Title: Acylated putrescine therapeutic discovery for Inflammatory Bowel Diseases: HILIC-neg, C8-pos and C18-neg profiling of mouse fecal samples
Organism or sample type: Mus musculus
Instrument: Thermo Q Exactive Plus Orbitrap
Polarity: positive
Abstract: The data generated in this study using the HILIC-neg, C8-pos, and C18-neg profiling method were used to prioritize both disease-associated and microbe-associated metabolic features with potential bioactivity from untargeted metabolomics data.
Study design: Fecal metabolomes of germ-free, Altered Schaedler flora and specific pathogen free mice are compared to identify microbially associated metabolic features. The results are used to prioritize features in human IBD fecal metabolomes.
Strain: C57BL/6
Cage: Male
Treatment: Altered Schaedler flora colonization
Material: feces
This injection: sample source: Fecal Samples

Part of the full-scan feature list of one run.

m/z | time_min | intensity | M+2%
310.309 | 4.71 | 2.8e5 | -
336.310 | 4.72 | 6.9e5 | -
319.283 | 4.72 | 5.6e5 | -
363.309 | 4.72 | 5.1e5 | -
666.950 | 4.72 | 2.7e5 | -
556.386 | 4.72 | 3.3e5 | -
653.495 | 4.73 | 3.7e5 | -
666.448 | 4.73 | 3.2e5 | -
623.451 | 4.73 | 2.6e5 | -
569.338 | 4.74 | 4.4e5 | -
523.244 | 4.74 | 9.6e5 | -
527.315 | 4.74 | 6.3e5 | -
456.331 | 4.74 | 2.8e5 | -
584.393 | 4.75 | 3.4e5 | -
533.266 | 4.75 | 2.6e5 | -
986.596 | 4.75 | 2.4e5 | -
511.285 | 4.75 | 5.1e5 | -
558.378 | 4.75 | 3.7e5 | -
467.278 | 4.75 | 3.6e5 | -
472.362 | 4.76 | 5.1e5 | -
237.221 | 4.76 | 1.3e6 | -
428.336 | 4.76 | 6.9e5 | -
556.440 | 4.76 | 6.7e5 | -
545.348 | 4.76 | 5.2e5 | -
689.961 | 4.76 | 4.5e5 | -
289.252 | 4.76 | 3.8e5 | -
600.466 | 4.76 | 3.0e5 | -
524.248 | 4.76 | 3.0e5 | -
479.312 | 4.76 | 2.3e5 | -
367.224 | 4.77 | 6.3e5 | -
346.294 | 4.77 | 5.7e5 | -
360.310 | 4.77 | 3.4e5 | -
564.332 | 4.77 | 5.3e5 | -
377.246 | 4.77 | 2.8e5 | -
659.461 | 4.77 | 6.4e5 | -
681.474 | 4.78 | 3.4e5 | -
385.177 | 4.78 | 2.9e5 | -
358.240 | 4.78 | 1.4e6 | -
363.195 | 4.78 | 3.2e5 | -
399.357 | 4.79 | 5.6e5 | -
421.339 | 4.79 | 2.5e5 | -
637.449 | 4.79 | 1.0e6 | -
365.304 | 4.79 | 5.5e5 | -
659.963 | 4.79 | 4.7e5 | -
681.976 | 4.79 | 2.6e5 | -
615.436 | 4.80 | 1.1e6 | -
638.452 | 4.80 | 2.7e5 | -
711.974 | 4.80 | 5.2e5 | -
312.362 | 4.80 | 3.7e5 | -
238.067 | 4.80 | 3.7e5 | -
593.423 | 4.81 | 1.3e6 | -
527.384 | 4.81 | 6.7e5 | -
481.328 | 4.81 | 3.6e5 | -
571.410 | 4.81 | 1.2e6 | -
237.074 | 4.82 | 9.1e5 | -
549.397 | 4.82 | 7.1e5 | -
527.885 | 4.82 | 4.2e5 | -
252.045 | 4.82 | 2.4e5 | -
593.924 | 4.82 | 8.4e5 | -
358.331 | 4.82 | 6.1e5 | -
449.153 | 4.83 | 4.9e5 | -
287.236 | 4.83 | 4.0e5 | -
586.308 | 4.86 | 5.1e5 | -
410.373 | 4.86 | 3.3e5 | -
534.295 | 4.86 | 3.0e5 | -
580.291 | 4.86 | 2.9e5 | -
362.245 | 4.86 | 2.4e5 | -
382.342 | 4.87 | 2.3e5 | -
501.354 | 4.87 | 5.9e5 | -
674.484 | 4.87 | 2.7e5 | -
696.499 | 4.87 | 2.4e5 | -
350.302 | 4.88 | 2.6e5 | -
314.341 | 4.89 | 1.1e6 | -
607.419 | 4.89 | 2.6e5 | -
457.328 | 4.89 | 1.3e6 | -
408.344 | 4.89 | 8.5e5 | -
452.372 | 4.89 | 3.1e5 | -
285.220 | 4.90 | 8.1e5 | -
417.335 | 4.90 | 3.3e5 | -
585.908 | 4.90 | 2.4e5 | -
695.469 | 4.90 | 3.7e5 | -
652.472 | 4.90 | 2.8e5 | -
328.320 | 4.90 | 2.3e5 | -
376.317 | 4.91 | 1.1e6 | -
280.263 | 4.91 | 5.7e5 | -
585.407 | 4.91 | 3.8e5 | -
417.277 | 4.91 | 3.5e5 | -
718.981 | 4.92 | 4.2e5 | -
340.253 | 4.92 | 3.9e5 | -
356.351 | 4.92 | 2.6e5 | -
403.304 | 4.93 | 2.6e5 | -
392.312 | 4.94 | 3.8e5 | -
374.362 | 4.94 | 4.4e5 | -
701.512 | 4.94 | 3.9e5 | -
426.337 | 4.94 | 2.8e5 | -
421.272 | 4.95 | 1.4e6 | -
334.294 | 4.95 | 9.4e5 | -
509.270 | 4.95 | 5.9e5 | -
575.210 | 4.95 | 4.1e5 | -
748.587 | 4.95 | 1.3e6 | -
666.469 | 4.95 | 1.0e6 | -
445.252 | 4.95 | 1.0e6 | -
507.223 | 4.95 | 7.5e5 | -
420.310 | 4.95 | 6.9e5 | -
774.602 | 4.95 | 4.2e5 | -
693.525 | 4.95 | 4.1e5 | -
395.355 | 4.95 | 3.4e5 | -
462.242 | 4.95 | 3.0e5 | -
425.265 | 4.96 | 8.3e5 | -
416.317 | 4.96 | 6.1e5 | -
717.545 | 4.96 | 5.4e5 | -
696.556 | 4.96 | 4.6e5 | -
521.239 | 4.96 | 4.3e5 | -
741.496 | 4.96 | 3.7e5 | -
395.295 | 4.96 | 2.6e5 | -
394.243 | 4.96 | 1.0e6 | -
411.326 | 4.96 | 8.1e5 | -
430.388 | 4.96 | 7.5e5 | -
755.501 | 4.96 | 6.9e5 | -
688.482 | 4.96 | 6.5e5 | -
556.404 | 4.96 | 6.0e5 | -
480.009 | 4.96 | 3.0e5 | -
465.000 | 4.96 | 2.8e5 | -
392.286 | 4.96 | 2.8e5 | -
415.320 | 4.96 | 2.6e5 | -
255.195 | 4.96 | 2.5e5 | -
444.312 | 4.96 | 2.5e5 | -
273.205 | 4.96 | 2.3e5 | -
644.456 | 4.97 | 1.3e6 | -
265.252 | 4.97 | 1.1e6 | -
453.251 | 4.97 | 6.8e5 | -
403.282 | 4.97 | 5.3e5 | -
381.279 | 4.97 | 5.2e5 | -
710.495 | 4.97 | 5.2e5 | -
505.317 | 4.97 | 3.8e5 | -
570.456 | 4.97 | 3.6e5 | -
259.190 | 4.97 | 2.8e5 | -
589.226 | 4.97 | 2.7e5 | -
319.262 | 4.97 | 2.6e5 | -
435.287 | 4.97 | 2.6e5 | -
527.433 | 4.97 | 2.5e5 | -
384.346 | 4.97 | 2.4e5 | -
749.591 | 4.97 | 7.6e5 | -
740.994 | 4.97 | 5.4e5 | -
793.511 | 4.97 | 4.3e5 | -
747.591 | 4.97 | 3.3e5 | -
777.604 | 4.97 | 2.7e5 | -
430.332 | 4.97 | 2.6e5 | -
482.404 | 4.98 | 1.1e6 | -
667.472 | 4.98 | 4.8e5 | -
446.256 | 4.98 | 2.8e5 | -
614.482 | 4.98 | 2.5e5 | -
379.283 | 4.98 | 1.1e6 | -
504.314 | 4.98 | 9.7e5 | -
644.958 | 4.98 | 8.3e5 | -
395.236 | 4.98 | 4.0e5 | -
287.236 | 4.98 | 2.7e5 | -
340.281 | 4.98 | 2.7e5 | -
526.430 | 4.98 | 6.3e5 | -
422.275 | 4.98 | 3.3e5 | -
741.997 | 4.99 | 2.3e5 | -
401.265 | 4.99 | 1.3e6 | -
600.430 | 4.99 | 1.3e6 | -
396.310 | 4.99 | 6.4e5 | -
578.417 | 4.99 | 6.0e5 | -
645.459 | 4.99 | 4.1e5 | -
377.325 | 4.99 | 4.1e5 | -
333.299 | 4.99 | 3.7e5 | -
556.906 | 4.99 | 3.0e5 | -
462.296 | 4.99 | 2.7e5 | -
380.286 | 4.99 | 2.7e5 | -
518.331 | 4.99 | 2.4e5 | -
394.351 | 5.00 | 1.4e6 | -
350.325 | 5.00 | 6.7e5 | -
483.407 | 5.00 | 3.6e5 | -
578.919 | 5.01 | 4.7e5 | -
404.265 | 5.01 | 3.8e5 | -
402.267 | 5.02 | 5.2e5 | -
368.258 | 5.03 | 2.9e5 | -
322.271 | 5.03 | 4.7e5 | -
385.378 | 5.03 | 3.7e5 | -
437.361 | 5.04 | 9.5e5 | -
459.343 | 5.04 | 9.0e5 | -
343.284 | 5.04 | 5.2e5 | -
372.346 | 5.04 | 4.7e5 | -
289.273 | 5.04 | 3.9e5 | -
403.261 | 5.04 | 1.3e6 | -
365.265 | 5.04 | 6.2e5 | -
371.100 | 5.04 | 3.1e5 | -
325.272 | 5.04 | 2.3e5 | -
346.277 | 5.05 | 7.0e5 | -
435.346 | 5.05 | 3.2e5 | -
480.307 | 5.06 | 9.8e5 | -
328.266 | 5.06 | 8.7e5 | -
385.165 | 5.06 | 7.1e5 | -
379.319 | 5.06 | 4.4e5 | -
614.427 | 5.06 | 3.4e5 | -
636.440 | 5.06 | 3.0e5 | -
311.255 | 5.06 | 2.7e5 | -
623.401 | 5.06 | 2.6e5 | -
